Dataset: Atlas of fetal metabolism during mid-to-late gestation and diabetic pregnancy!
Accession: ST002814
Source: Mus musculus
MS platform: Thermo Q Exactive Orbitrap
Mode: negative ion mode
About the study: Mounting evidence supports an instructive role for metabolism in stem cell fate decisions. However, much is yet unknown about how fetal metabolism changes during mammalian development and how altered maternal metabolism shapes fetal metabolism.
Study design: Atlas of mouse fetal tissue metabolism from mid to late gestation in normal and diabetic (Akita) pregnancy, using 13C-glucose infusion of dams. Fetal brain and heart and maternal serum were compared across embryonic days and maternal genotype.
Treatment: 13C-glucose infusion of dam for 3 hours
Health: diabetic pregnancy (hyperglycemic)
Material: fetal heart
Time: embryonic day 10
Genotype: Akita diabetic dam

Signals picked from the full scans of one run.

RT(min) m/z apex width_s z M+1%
2.91 119.0706 3.6e5 31 - -
2.91 199.0607 2.9e5 25 - -
2.91 155.0705 2.5e5 19 - -
2.91 154.0628 1.7e5 15 - -
2.91 151.0061 9.9e4 28 - -
2.91 248.0879 9.3e4 46 - -
2.91 284.1619 8.0e4 63 - -
2.91 127.0393 7.6e4 43 - -
2.91 269.6354 7.2e4 12 - -
2.91 138.0552 6.8e4 43 - -
2.91 539.2738 6.5e4 46 - -
2.91 209.0985 6.4e4 43 - -
2.91 183.0320 4.5e4 18 - -
2.91 276.1153 4.5e4 37 - -
2.91 386.1826 4.3e4 15 - -
2.91 283.0828 3.6e4 40 - -
2.91 212.0925 2.9e4 25 - -
2.96 136.0144 2.0e5 31 - -
2.96 224.0692 7.4e4 36 - -
2.96 192.0332 6.3e4 21 - -
2.96 185.0271 5.6e4 37 - -
2.96 144.0657 5.6e4 25 - -
2.96 189.0764 5.5e4 37 - -
2.96 360.0793 5.1e4 25 - -
2.96 191.0920 4.9e4 65 - -
2.96 265.1481 4.6e4 28 - -
2.96 276.2337 4.0e4 21 - -
2.96 362.0494 3.5e4 25 - -
3.01 241.1559 1.9e5 84 - -
3.01 151.0157 1.1e5 46 - -
3.01 153.0315 9.1e4 28 - -
3.01 227.0671 8.6e4 37 - -
3.01 162.0302 6.4e4 40 - -
3.01 143.0342 6.3e4 65 - -
3.01 182.9969 6.0e4 238 - -
3.01 266.5905 6.0e4 31 - -
3.01 161.0083 3.3e4 18 - -
3.06 183.0293 1.5e5 84 - -
3.06 160.0971 1.0e5 43 - -
3.06 116.0708 6.6e4 53 - -
3.06 168.0658 5.1e4 43 - -
3.06 445.0788 4.9e4 22 - -
3.06 127.0754 4.8e4 43 - -
3.06 207.8298 4.6e4 58 - -
3.06 190.0176 4.3e4 46 - -
3.06 127.8964 3.7e4 40 - -
3.06 518.2178 2.9e4 65 - -
3.06 185.1542 2.9e4 56 - -
3.06 166.1104 2.7e4 212 - -
3.11 213.0118 1.6e5 59 2 24
3.11 182.9553 1.1e5 40 - -
3.11 359.0307 4.3e4 40 - -
3.11 153.9809 4.2e4 34 - -
3.11 362.0668 3.8e4 15 - -
3.11 142.0865 3.7e4 94 - -
3.11 203.0559 3.4e4 43 - -
3.11 230.1480 2.4e4 22 - -
3.16 217.1192 4.5e4 46 - -
3.21 207.0659 1.7e5 28 - -
3.21 182.9917 1.4e5 46 - -
3.21 353.1027 8.8e4 34 - -
3.21 119.9753 5.6e4 21 - -
3.21 182.9303 5.3e4 94 - -
3.21 252.0878 4.5e4 53 - -
3.21 162.0765 3.9e4 37 - -
3.21 462.0939 3.5e4 25 - -
3.21 166.0772 2.9e4 28 - -
3.21 134.0079 2.5e4 18 - -
3.21 233.1031 2.3e4 31 - -
3.27 194.0794 4.1e4 46 - -
3.27 136.0394 3.7e4 40 - -
3.32 154.0137 1.1e5 34 - -
3.32 204.0662 9.5e4 40 - -
3.32 219.0874 4.4e4 87 - -
3.32 182.0455 3.3e4 37 - -
3.32 446.1782 2.6e4 18 - -
3.37 136.9905 1.2e5 31 - -
3.37 266.0899 9.6e4 47 - -
3.37 218.1879 4.5e4 50 - -
3.37 103.0276 4.4e4 28 - -
3.37 298.9139 3.7e4 95 - -
3.37 103.0666 3.6e4 22 - -
3.37 142.9977 3.5e4 15 - -
3.37 203.0208 2.9e4 79 - -
3.37 197.9575 2.4e4 57 - -
3.37 179.0344 2.2e4 40 - -
3.37 86.0237 2.1e4 44 - -
3.37 301.1773 2.0e4 34 - -
3.42 121.0249 2.8e5 22 - -
3.42 139.0140 1.0e5 31 - -
3.42 256.1193 6.0e4 25 - -
3.42 390.9696 5.8e4 46 - -
3.42 239.0167 4.6e4 37 - -
3.42 175.0242 4.0e4 44 - -
3.42 223.0757 3.4e4 34 - -
3.42 188.0346 3.2e4 56 - -
3.42 220.9361 2.9e4 50 - -
3.42 184.9541 2.8e4 41 - -
3.42 230.9862 2.2e4 216 - -
3.42 129.9994 2.2e4 18 - -
